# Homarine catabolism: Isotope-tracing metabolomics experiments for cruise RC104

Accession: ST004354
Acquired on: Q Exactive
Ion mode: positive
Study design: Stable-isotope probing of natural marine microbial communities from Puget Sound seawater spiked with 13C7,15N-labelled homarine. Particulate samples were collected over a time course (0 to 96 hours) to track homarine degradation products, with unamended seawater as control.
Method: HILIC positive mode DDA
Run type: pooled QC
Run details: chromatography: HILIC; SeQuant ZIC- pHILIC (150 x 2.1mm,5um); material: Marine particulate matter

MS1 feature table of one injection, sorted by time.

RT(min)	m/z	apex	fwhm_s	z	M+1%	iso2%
1.47	354.285	1.9e4	14	-	-	-
1.47	406.295	1.9e4	21	-	-	-
1.47	376.248	1.7e4	27	-	-	-
1.47	370.295	1.7e4	22	-	-	-
1.47	364.284	1.6e4	13	-	-	-
1.47	422.290	1.5e4	21	-	-	-
1.47	325.216	1.1e4	15	-	-	-
1.47	277.216	9.5e3	18	-	-	-
1.47	331.209	8.5e3	11	-	-	-
1.50	310.237	3.2e4	16	-	-	-
1.50	249.185	3.0e4	19	-	-	-
1.50	421.258	1.7e4	11	-	-	-
1.50	147.080	1.7e4	66	-	-	-
1.50	296.243	1.7e4	16	-	-	-
1.50	251.200	1.7e4	25	-	-	-
1.50	277.180	9.8e3	31	-	-	-
1.50	470.260	9.4e3	11	-	-	-
1.50	321.242	9.4e3	15	-	-	-
1.50	406.222	8.7e3	13	-	-	-
1.50	297.206	8.5e3	7	-	-	-
1.50	124.044	7.6e3	66	-	-	-
1.52	394.259	4.2e4	25	1	26	-
1.52	324.238	4.1e4	30	-	-	-
1.52	348.201	3.7e4	27	-	-	-
1.52	267.195	3.6e4	22	-	-	-
1.52	451.217	2.7e4	21	-	-	-
1.52	307.190	2.5e4	25	-	-	-
1.52	287.164	2.4e4	24	-	-	-
1.52	357.203	2.1e4	22	-	-	-
1.52	131.086	2.1e4	39	-	-	-
1.52	356.279	2.0e4	21	-	-	-
1.52	552.301	1.4e4	33	-	-	-
1.52	338.144	1.4e4	7	-	-	-
1.52	177.127	1.3e4	47	-	-	-
1.52	436.254	1.1e4	18	-	-	-
1.55	473.199	4.8e4	18	1	25	-
1.55	245.153	3.3e4	33	-	-	-
1.55	433.207	2.8e4	19	-	-	-
1.55	350.232	2.8e4	22	-	-	-
1.55	366.227	2.5e4	28	-	-	-
1.55	406.243	1.1e4	16	-	-	-
1.55	438.285	1.0e4	21	-	-	-
1.57	410.202	4.7e4	16	-	-	-
1.57	328.248	3.8e4	21	-	-	-
1.57	302.232	3.7e4	16	-	-	-
1.57	300.217	3.4e4	19	-	-	-
1.57	436.218	1.6e4	51	-	-	-
1.57	335.221	1.5e4	27	-	-	-
1.57	145.101	1.4e4	37	-	-	-
1.57	512.270	1.0e4	18	-	-	-
1.60	330.264	3.7e4	21	-	-	-
1.60	271.169	2.9e4	28	-	-	-
1.60	424.217	2.5e4	25	-	-	-
1.60	366.176	2.3e4	15	-	-	-
1.60	117.070	2.2e4	34	-	-	-
1.60	349.200	1.8e4	42	-	-	-
1.60	524.270	1.8e4	39	-	-	-
1.60	259.169	1.7e4	45	-	-	-
1.60	297.185	1.6e4	24	-	-	-
1.60	308.206	1.5e4	24	-	-	-
1.60	392.243	1.3e4	27	-	-	-
1.60	266.196	1.2e4	25	-	-	-
1.60	392.227	1.2e4	13	-	-	-
1.60	191.164	1.1e4	19	-	-	-
1.60	284.185	1.0e4	46	-	-	-
1.60	237.185	9.8e3	10	-	-	-
1.60	329.172	9.3e3	10	-	-	-
1.60	382.258	8.8e3	12	-	-	-
1.62	368.243	5.1e4	30	-	-	-
1.62	452.249	4.4e4	21	-	-	-
1.62	119.086	2.7e4	39	-	-	-
1.62	303.144	2.6e4	30	-	-	-
1.62	369.231	2.0e4	16	-	-	-
1.62	293.211	2.0e4	25	-	-	-
1.62	219.138	1.6e4	24	-	-	-
1.62	382.207	1.5e4	27	-	-	-
1.62	506.260	1.4e4	19	-	-	-
1.62	373.198	1.4e4	25	-	-	-
1.62	175.112	1.4e4	40	-	-	-
1.62	303.156	1.2e4	7	-	-	-
1.62	143.086	1.2e4	28	-	-	-
1.62	309.206	1.1e4	16	-	-	-
1.62	306.154	1.1e4	13	-	-	-
1.62	432.262	1.1e4	10	-	-	-
1.62	255.159	1.1e4	10	-	-	-
1.62	384.274	1.0e4	16	-	-	-
1.62	404.227	9.9e3	13	-	-	-
1.65	91.055	5.2e4	50	-	-	-
1.65	410.253	2.6e4	31	-	-	-
1.65	305.175	2.2e4	27	-	-	-
1.65	310.186	2.0e4	30	-	-	-
1.65	233.153	2.0e4	33	-	-	-
1.65	113.060	1.9e4	30	-	-	-
1.65	205.122	1.7e4	33	-	-	-
1.65	121.101	1.7e4	58	-	-	-
1.65	231.138	1.7e4	30	-	-	-
1.65	207.159	1.5e4	21	-	-	-
1.65	149.060	1.5e4	31	-	-	-
1.65	424.305	1.4e4	19	-	-	-
1.65	281.175	1.4e4	24	-	-	-
1.65	326.196	1.3e4	15	-	-	-
1.65	276.144	1.3e4	40	-	-	-
1.65	224.185	1.3e4	16	-	-	-
1.65	327.141	1.2e4	19	-	-	-
1.65	255.174	9.8e3	21	-	-	-
1.65	195.138	8.3e3	13	-	-	-
1.67	111.044	4.6e4	27	-	-	-
1.67	316.212	2.9e4	39	-	-	-
1.67	211.096	2.8e4	19	-	-	-
1.67	396.222	2.1e4	25	-	-	-
1.67	382.222	2.0e4	33	-	-	-
1.67	478.228	1.6e4	24	-	-	-
1.67	129.070	1.6e4	27	-	-	-
1.67	312.217	1.5e4	30	-	-	-
1.67	347.185	1.5e4	37	-	-	-
1.67	480.244	1.5e4	24	-	-	-
1.67	345.151	1.4e4	15	-	-	-
1.67	101.060	1.4e4	37	-	-	-
1.67	207.138	1.3e4	34	-	-	-
1.67	378.212	1.3e4	39	-	-	-
1.67	408.238	1.2e4	31	-	-	-
1.67	305.159	1.2e4	15	-	-	-
1.67	147.117	1.1e4	22	-	-	-
1.67	225.148	1.1e4	12	-	-	-
1.67	157.101	1.1e4	21	-	-	-
1.67	362.217	9.7e3	27	-	-	-
1.67	215.143	8.8e3	21	-	-	-
1.70	261.133	5.0e4	19	-	-	-
1.70	460.276	4.6e4	24	-	-	-
1.70	296.170	4.3e4	34	-	-	-
1.70	321.154	3.4e4	16	-	-	-
1.70	331.190	2.8e4	31	-	-	-
1.70	311.221	2.7e4	18	-	-	-
1.70	97.065	2.5e4	54	-	-	-
1.70	340.211	2.3e4	30	-	-	-
1.70	261.148	1.8e4	22	-	-	-
1.70	388.236	1.8e4	18	-	-	-
1.70	298.186	1.8e4	25	-	-	-
1.70	200.164	1.8e4	30	-	-	-
1.70	158.154	1.7e4	31	-	-	-
1.70	163.075	1.7e4	31	-	-	-
1.70	274.201	1.7e4	21	-	-	-
1.70	336.201	1.6e4	31	-	-	-
1.70	364.233	1.6e4	31	-	-	-
1.70	115.076	1.5e4	33	-	-	-
1.70	356.191	1.3e4	19	-	-	-
1.70	538.286	1.3e4	30	-	-	-
1.70	371.183	1.3e4	13	-	-	-
1.70	209.154	1.2e4	34	-	-	-
1.70	191.128	1.2e4	6	-	-	-
1.70	222.133	1.2e4	22	-	-	-
1.70	356.243	1.2e4	18	-	-	-
1.70	242.175	1.2e4	13	-	-	-
1.70	87.045	1.1e4	21	-	-	-
1.70	510.255	1.0e4	21	-	-	-
1.70	107.049	9.8e3	45	-	-	-
1.72	253.164	4.0e4	19	-	-	-
1.72	366.212	3.9e4	16	-	-	-
1.72	279.159	3.6e4	36	-	-	-
1.72	358.243	3.1e4	21	-	-	-
1.72	290.159	2.7e4	24	-	-	-
1.72	197.117	2.7e4	30	-	-	-
1.72	254.160	2.3e4	19	-	-	-
1.72	246.170	2.2e4	35	-	-	-
1.72	304.175	2.1e4	34	-	-	-
1.72	246.243	2.0e4	32	-	-	-
1.72	330.227	2.0e4	25	-	-	-
1.72	306.191	2.0e4	43	-	-	-
1.72	135.080	1.9e4	50	-	-	-
1.72	323.189	1.7e4	22	-	-	-
1.72	133.101	1.7e4	37	-	-	-
1.72	159.117	1.5e4	25	-	-	-
1.72	149.117	1.3e4	25	-	-	-
1.72	213.112	1.3e4	28	-	-	-
1.72	229.143	1.3e4	19	-	-	-
1.72	364.212	1.1e4	22	-	-	-
1.72	208.154	1.1e4	12	-	-	-
1.72	369.246	1.1e4	21	-	-	-
1.72	402.269	1.1e4	16	-	-	-
1.74	308.170	4.9e4	13	-	-	-
1.74	384.238	3.7e4	34	-	-	-
1.74	372.222	3.0e4	21	-	-	-
1.74	422.238	2.5e4	22	-	-	-
1.74	314.196	2.4e4	27	-	-	-
1.74	394.207	2.4e4	39	-	-	-
1.74	280.175	2.2e4	31	-	-	-
1.74	153.091	2.1e4	63	-	-	-
1.74	223.133	1.8e4	28	-	-	-
1.74	416.249	1.7e4	22	-	-	-
1.74	346.222	1.3e4	41	-	-	-
1.74	418.207	1.2e4	18	-	-	-
1.74	340.233	1.2e4	12	-	-	-
1.74	239.089	1.2e4	16	-	-	-
1.74	315.300	1.0e4	12	-	-	-
1.74	121.065	9.7e3	31	-	-	-
1.77	226.165	4.6e4	18	-	-	-
1.77	183.101	3.4e4	25	-	-	-
1.77	375.214	3.4e4	18	-	-	-
1.77	137.096	1.5e4	63	-	-	-
1.77	390.175	1.4e4	15	-	-	-
1.77	524.234	1.4e4	13	-	-	-
1.77	216.196	1.3e4	24	-	-	-
1.77	227.164	1.3e4	25	-	-	-
1.77	227.128	1.2e4	25	-	-	-
1.77	239.128	1.2e4	53	-	-	-
1.77	191.107	1.2e4	41	-	-	-
1.77	237.148	1.0e4	22	-	-	-
1.79	123.081	2.6e4	43	-	-	-
1.79	482.259	2.1e4	21	-	-	-
1.79	221.170	1.6e4	50	-	-	-
1.79	211.133	1.6e4	35	-	-	-
1.79	169.122	1.4e4	30	-	-	-
1.79	532.296	1.3e4	16	-	-	-
1.79	163.112	1.3e4	42	-	-	-
1.79	312.180	9.4e3	13	-	-	-
1.82	388.254	5.1e4	22	-	-	-
1.82	328.196	5.0e4	19	-	-	-
1.82	210.170	4.2e4	19	-	-	-
1.82	279.170	4.0e4	21	-	-	-
1.82	196.170	2.6e4	31	-	-	-
1.82	354.212	2.4e4	30	-	-	-
1.82	179.107	1.5e4	52	-	-	-
1.82	209.117	1.3e4	31	-	-	-
1.82	180.044	1.1e4	7	-	-	-
1.82	238.201	1.1e4	9	-	-	-
1.84	412.269	3.9e4	43	-	-	-
1.84	165.112	3.1e4	15	-	-	-
1.84	432.280	2.4e4	22	-	-	-
1.84	182.139	2.3e4	25	-	-	-
1.84	291.143	1.9e4	21	-	-	-
1.84	276.180	1.8e4	19	-	-	-
1.84	171.138	1.6e4	26	-	-	-
1.84	358.258	1.6e4	37	-	-	-
1.84	398.217	1.4e4	27	-	-	-
1.84	454.228	1.4e4	18	-	-	-
1.84	596.291	1.3e4	15	-	-	-
1.84	328.233	1.2e4	13	-	-	-
1.84	223.154	1.0e4	9	-	-	-
1.87	312.201	2.2e4	16	-	-	-
1.87	290.196	1.8e4	30	-	-	-
1.87	193.122	1.7e4	34	-	-	-
1.87	426.248	1.5e4	57	-	-	-
1.87	328.211	1.2e4	41	-	-	-
1.87	151.112	1.2e4	34	-	-	-
1.87	389.193	1.2e4	34	-	-	-
1.87	248.149	1.1e4	26	-	-	-
1.87	97.040	8.8e3	12	-	-	-
1.89	327.201	2.4e4	16	-	-	-
1.89	231.006	1.9e4	22	-	-	-
1.89	191.031	1.1e4	19	-	-	-
1.89	442.327	1.1e4	9	-	-	-
1.89	268.175	1.1e4	13	-	-	-
1.92	376.196	2.7e4	22	-	-	-
1.92	217.191	1.9e4	32	-	-	-
1.92	215.978	1.8e4	26	-	-	-
1.92	441.343	1.4e4	21	-	-	-
1.92	250.165	1.2e4	15	-	-	-
1.92	316.223	1.2e4	10	-	-	-
1.92	295.157	1.1e4	13	-	-	-
1.92	280.139	1.1e4	9	-	-	-
1.92	205.107	1.1e4	12	-	-	-
1.94	348.165	3.4e4	16	-	-	-
1.94	223.117	2.4e4	19	-	-	-
1.94	345.246	1.3e4	7	-	-	-
1.94	211.144	1.2e4	16	-	-	-
1.94	180.175	1.2e4	13	-	-	-
1.94	214.180	9.3e3	37	-	-	-
1.97	329.243	4.5e4	15	-	-	-
1.97	372.274	3.9e4	22	-	-	-
1.97	185.117	2.4e4	25	-	-	-
1.97	233.102	2.2e4	19	-	-	-
1.97	149.096	1.9e4	57	-	-	-
1.97	260.185	1.7e4	28	-	-	-
1.97	268.139	1.4e4	18	-	-	-
1.97	300.180	1.4e4	38	-	-	-
1.97	151.075	1.3e4	18	-	-	-
1.97	442.228	1.3e4	26	-	-	-
1.97	139.112	1.3e4	24	-	-	-
1.97	123.117	1.1e4	39	-	-	-
1.97	171.101	1.0e4	16	-	-	-
1.97	286.201	9.9e3	13	-	-	-
1.99	265.154	3.1e4	23	-	-	-
1.99	334.186	2.6e4	22	-	-	-
1.99	116.107	2.1e4	32	-	-	-
1.99	143.107	1.7e4	23	-	-	-
1.99	251.131	1.5e4	18	-	-	-
1.99	175.096	9.3e3	6	-	-	-
1.99	304.211	8.7e3	9	-	-	-
2.01	167.107	5.1e4	25	-	-	-
2.01	248.185	2.4e4	25	-	-	-
2.01	284.206	2.2e4	18	-	-	-
2.01	272.185	2.1e4	43	-	-	-
2.01	174.149	1.9e4	24	-	-	-
2.01	181.122	1.8e4	34	-	-	-
2.01	442.258	1.4e4	19	-	-	-
2.01	157.085	1.1e4	11	-	-	-
2.04	219.057	3.1e4	15	-	-	-
2.04	186.149	1.4e4	40	-	-	-
2.07	184.169	2.5e4	35	-	-	-
2.07	263.142	2.4e4	20	-	-	-
2.07	240.144	1.2e4	7	-	-	-
2.07	192.159	1.1e4	13	-	-	-
2.09	152.128	4.5e4	20	-	-	-
2.09	135.102	3.3e4	35	-	-	-
2.09	226.128	2.0e4	19	-	-	-
2.09	117.091	1.3e4	19	-	-	-
2.09	362.180	1.3e4	18	-	-	-
2.09	140.107	1.2e4	45	-	-	-
2.09	283.717	1.1e4	20	-	-	-
2.09	85.065	1.1e4	12	-	-	-
2.09	176.143	9.9e3	11	-	-	-
2.09	74.061	9.7e3	19	-	-	-
2.12	422.202	3.5e4	19	-	-	-
2.12	275.233	3.2e4	12	-	-	-
2.12	191.091	3.2e4	16	-	-	-
2.12	158.117	3.0e4	41	-	-	-
2.12	220.154	1.4e4	23	-	-	-
2.12	229.191	9.9e3	26	-	-	-
2.12	198.112	9.3e3	10	-	-	-
2.12	313.175	9.0e3	19	-	-	-
2.12	206.139	8.1e3	15	-	-	-
2.14	394.170	4.7e4	16	-	-	-
2.14	107.071	3.2e4	26	-	-	-
2.14	386.253	2.9e4	28	-	-	-
2.14	187.144	2.7e4	37	-	-	-
2.14	157.133	1.7e4	17	-	-	-
2.14	583.454	1.6e4	19	-	-	-
2.14	125.096	1.5e4	63	-	-	-
2.14	679.511	1.4e4	28	-	-	-
2.16	470.370	3.0e4	17	-	-	-
2.16	386.202	1.3e4	14	-	-	-
2.16	97.040	1.1e4	17	-	-	-
2.16	374.217	7.7e3	13	-	-	-
2.18	318.227	3.0e4	11	-	-	-
2.18	246.206	2.6e4	25	-	-	-
2.18	320.243	2.0e4	13	-	-	-
2.18	192.175	1.3e4	35	-	-	-
2.18	380.191	1.0e4	18	-	-	-
2.18	159.113	8.0e3	14	-	-	-
2.21	289.128	4.5e4	11	-	-	-
2.21	307.117	3.7e4	12	-	-	-
2.21	324.165	3.2e4	19	-	-	-
2.21	282.154	3.2e4	20	-	-	-
2.21	414.285	3.0e4	20	-	-	-
2.21	240.196	2.3e4	19	-	-	-
2.21	329.120	1.6e4	12	-	-	-
2.21	348.274	1.6e4	13	-	-	-
2.21	145.134	1.4e4	16	-	-	-
2.21	469.338	1.3e4	35	-	-	-
2.21	257.149	1.3e4	9	-	-	-
2.21	265.128	1.1e4	12	-	-	-
2.21	191.139	1.1e4	10	-	-	-
2.21	171.101	1.0e4	14	-	-	-
2.21	428.275	9.9e3	16	-	-	-
2.21	140.011	9.3e3	17	-	-	-
2.21	384.403	8.9e3	16	-	-	-
2.21	86.084	8.4e3	19	-	-	-
2.23	243.170	4.6e4	28	-	-	-
2.23	302.207	2.9e4	24	-	-	-
2.23	346.259	2.8e4	12	-	-	-
2.23	160.133	2.3e4	19	-	-	-
2.23	357.286	1.9e4	17	-	-	-
2.23	332.218	1.7e4	22	-	-	-
2.23	99.056	1.5e4	14	-	-	-
2.23	385.317	1.5e4	16	-	-	-
2.23	391.209	1.4e4	15	-	-	-
2.23	520.355	1.2e4	29	-	-	-
2.23	215.089	1.0e4	10	-	-	-
2.23	227.128	7.6e3	10	-	-	-
2.26	283.138	3.8e4	13	-	-	-
2.26	437.312	1.7e4	17	-	-	-
2.26	288.289	8.9e3	29	-	-	-
2.26	101.071	8.2e3	12	-	-	-
2.28	288.144	2.6e4	16	-	-	-
2.28	213.146	1.5e4	16	-	-	-
2.28	358.233	8.9e3	10	-	-	-
2.31	324.228	4.9e4	12	-	-	-
2.31	286.212	2.9e4	19	-	-	-
2.31	321.167	2.4e4	7	-	-	-
2.31	159.149	1.7e4	17	-	-	-
2.31	446.259	1.2e4	6	-	-	-
2.31	470.322	9.3e3	16	-	-	-
2.33	261.217	3.5e4	7	-	-	-
2.33	102.092	3.1e4	51	-	-	-
2.33	199.040	2.1e4	7	-	-	-
2.33	201.112	1.9e4	9	-	-	-
2.33	249.127	1.7e4	9	-	-	-
2.33	170.154	1.5e4	7	-	-	-
2.33	342.212	1.4e4	22	-	-	-
2.33	158.092	1.1e4	13	-	-	-
2.33	400.244	1.0e4	12	-	-	-
2.33	397.277	8.8e3	9	-	-	-
2.36	217.155	4.3e4	13	-	-	-
2.36	264.144	3.9e4	12	-	-	-
2.36	298.139	3.3e4	12	-	-	-
2.36	402.233	3.2e4	7	-	-	-
2.36	343.197	2.9e4	13	-	-	-
2.36	357.238	2.5e4	16	-	-	-
2.36	365.195	2.4e4	7	-	-	-
2.36	264.180	2.1e4	8	-	-	-
